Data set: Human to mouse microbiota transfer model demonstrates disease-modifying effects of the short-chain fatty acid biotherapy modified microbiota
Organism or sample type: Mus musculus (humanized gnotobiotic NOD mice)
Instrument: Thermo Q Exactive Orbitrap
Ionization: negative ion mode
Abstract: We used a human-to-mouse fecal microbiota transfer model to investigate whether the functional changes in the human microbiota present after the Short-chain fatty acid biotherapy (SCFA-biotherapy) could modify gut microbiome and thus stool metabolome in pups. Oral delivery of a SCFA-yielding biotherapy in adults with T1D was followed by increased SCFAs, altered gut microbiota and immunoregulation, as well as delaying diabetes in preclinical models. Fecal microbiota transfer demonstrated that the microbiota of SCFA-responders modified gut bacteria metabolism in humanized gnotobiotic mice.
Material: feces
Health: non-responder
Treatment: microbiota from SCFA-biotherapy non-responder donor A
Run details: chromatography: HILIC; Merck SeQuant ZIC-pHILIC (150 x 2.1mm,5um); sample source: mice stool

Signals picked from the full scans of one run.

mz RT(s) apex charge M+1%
106.0409 20 1.7e6 1 6
109.0406 20 3.1e5 - -
107.0361 20 3.0e5 - -
106.0409 115 1.0e6 - -
107.0362 115 2.6e5 - -
487.3053 175 7.8e5 1 29
713.4733 175 2.6e5 1 38
106.0410 177 2.6e6 1 5
109.0406 177 1.2e6 - -
107.0362 177 1.1e6 - -
121.0519 177 9.7e5 - -
163.0624 177 8.6e5 - -
132.0566 177 8.0e5 - -
145.0518 177 7.9e5 - -
136.0516 177 6.9e5 - -
148.0516 177 6.9e5 - -
124.0515 177 5.6e5 - -
122.0360 177 5.0e5 - -
133.0519 177 5.0e5 - -
150.0672 177 4.5e5 - -
175.0624 177 4.4e5 - -
120.0566 177 4.2e5 - -
134.0359 177 4.2e5 - -
159.0673 177 3.7e5 - -
131.0360 177 3.7e5 - -
171.0672 177 3.4e5 - -
147.0675 177 3.3e5 - -
157.0515 177 3.3e5 - -
123.0563 177 3.1e5 - -
149.0467 177 3.1e5 - -
202.0731 177 3.0e5 - -
118.0411 177 2.9e5 - -
91.0301 177 2.9e5 - -
130.0410 177 2.7e5 - -
462.7566 183 3.0e5 - -
923.5034 185 7.9e5 1 43
602.4446 185 4.9e5 1 62
505.3361 185 4.2e5 - -
818.5042 185 3.2e5 - -
465.3720 185 3.2e5 - -
819.5130 185 2.9e5 - -
865.5006 186 1.2e6 - -
476.2913 186 1.1e6 - -
557.4566 186 1.0e6 - -
654.5139 186 6.4e5 - -
740.5217 186 6.2e5 - -
617.4662 186 4.7e5 - -
867.5102 186 4.0e5 - -
302.2229 186 3.6e5 - -
738.5067 187 1.5e6 - -
495.3501 187 1.4e6 - -
815.4969 187 6.7e5 - -
473.2755 187 6.3e5 - -
629.4755 187 4.4e5 - -
653.4583 187 4.2e5 - -
313.2176 187 4.1e5 - -
459.8420 187 4.0e5 - -
693.4696 187 3.2e5 - -
667.5219 187 3.2e5 - -
736.5169 187 3.0e5 - -
450.3349 187 2.8e5 - -
639.4954 188 1.9e6 1 50
461.7506 188 1.8e6 - -
714.5083 188 1.3e6 1 44
453.3581 188 8.7e5 1 27
631.4941 188 8.1e5 - -
566.4793 188 7.0e5 - -
549.4513 188 6.3e5 1 36
541.3199 188 4.6e5 - -
647.4874 188 4.4e5 - -
777.5178 188 4.0e5 - -
538.4490 188 3.5e5 - -
482.3370 188 3.0e5 - -
451.8444 188 2.8e5 - -
575.4658 189 2.1e6 - -
653.5102 189 1.7e6 - -
577.4817 189 7.2e5 - -
625.4774 189 6.2e5 - -
565.3509 189 5.0e5 - -
363.3266 189 3.9e5 - -
574.4527 190 2.4e6 - -
568.4651 190 1.2e6 - -
489.2759 190 1.0e6 - -
551.3352 190 8.6e5 - -
394.3323 190 5.4e5 - -
353.3422 190 5.0e5 - -
96.9696 190 4.4e5 - -
497.3271 190 3.3e5 - -
480.3229 191 2.5e6 - -
478.3072 191 2.3e6 - -
463.2886 191 2.3e6 1 33
594.4814 191 1.6e6 - -
505.2992 191 1.2e6 1 23
607.4577 191 1.1e6 - -
496.3152 191 5.2e5 - -
295.7297 191 4.8e5 - -
495.3454 192 1.1e6 - -
294.7217 192 8.9e5 - -
555.4406 192 7.4e5 - -
459.3423 192 6.3e5 - -
591.4622 192 2.5e6 1 55
415.3577 192 1.7e6 - -
616.4611 192 1.2e6 - -
340.3304 192 4.6e5 - -
286.2226 193 2.5e6 2 44
332.2677 193 1.4e6 - -
583.4568 193 1.0e6 - -
445.3655 193 8.4e5 - -
461.3281 193 6.5e5 - -
589.4446 194 1.6e6 - -
429.3735 194 1.5e6 - -
480.2862 194 9.0e5 - -
326.1867 194 8.6e5 - -
296.2672 195 1.5e6 - -
343.2278 198 2.3e6 - -
491.2813 198 1.9e6 - -
339.3263 199 2.7e6 - -
265.1475 199 1.8e6 - -
325.2382 199 1.2e6 - -
327.2130 200 2.4e6 - -
662.4751 200 2.1e6 - -
507.2759 201 2.5e6 - -
523.3062 202 2.3e6 - -
345.2432 202 2.1e6 - -
247.1353 206 1.7e6 - -
92.0653 209 1.7e6 - -
365.3419 212 2.5e6 - -
491.3188 213 2.4e6 - -
453.2620 214 2.4e6 - -
551.3039 215 2.2e6 - -
513.2882 216 2.2e6 - -
94.9805 217 1.5e6 - -
562.4900 218 2.5e6 - -
475.2884 218 1.3e6 - -
431.3160 220 1.6e6 - -
359.2223 221 2.7e6 - -
349.2153 221 2.0e6 - -
584.2784 221 1.7e6 - -
484.3148 222 2.5e6 - -
235.1703 222 2.2e6 - -
385.2587 222 1.3e6 - -
253.1808 222 2.1e6 - -
262.1401 222 1.7e6 - -
247.1355 222 1.5e6 - -
297.2072 223 2.3e6 - -
227.1199 223 1.5e6 - -
345.2099 224 2.3e6 - -
169.1234 224 2.1e6 - -
246.1547 224 1.7e6 - -
467.3069 225 1.7e6 - -
322.7455 225 1.6e6 - -
467.2745 225 1.5e6 - -
524.2988 226 2.3e6 - -
549.2882 226 2.0e6 - -
267.1599 226 1.6e6 - -
375.2171 226 1.5e6 - -
350.1929 226 1.4e6 - -
532.2999 226 1.2e6 - -
496.2678 228 2.7e6 - -
325.2019 228 2.4e6 - -
292.1967 228 1.8e6 - -
268.1678 228 1.6e6 - -
284.1540 228 1.1e6 - -
269.6778 230 1.9e6 - -
356.2878 230 1.6e6 - -
260.1698 230 1.2e6 - -
475.2896 231 1.9e6 - -
461.3621 231 1.7e6 - -
809.4672 231 1.4e6 - -
306.2123 231 1.4e6 - -
377.1990 231 1.3e6 - -
305.1756 231 1.2e6 - -
285.2066 232 1.7e6 - -
484.2758 232 1.3e6 - -
325.2381 232 1.2e6 - -
367.2491 232 1.2e6 - -
508.3172 232 1.1e6 - -
472.3506 232 1.6e6 - -
460.2443 232 1.5e6 - -
188.0959 232 1.5e6 - -
169.0869 233 1.4e6 - -
582.3391 233 1.2e6 - -
447.3106 233 1.2e6 - -
291.1891 233 1.2e6 - -
478.2940 234 2.2e6 - -
580.3256 234 1.9e6 - -
487.2956 234 1.8e6 - -
247.6641 234 1.4e6 - -
376.2232 234 1.4e6 - -
498.2911 234 1.3e6 - -
494.2983 234 1.2e6 - -
473.3292 234 1.2e6 - -
415.2804 234 1.1e6 - -
188.1018 234 1.0e6 - -
509.3264 235 2.1e6 - -
461.2489 235 1.7e6 - -
339.2540 235 9.1e5 - -
330.1345 236 1.9e6 - -
256.1679 236 1.7e6 - -
272.2314 236 1.5e6 - -
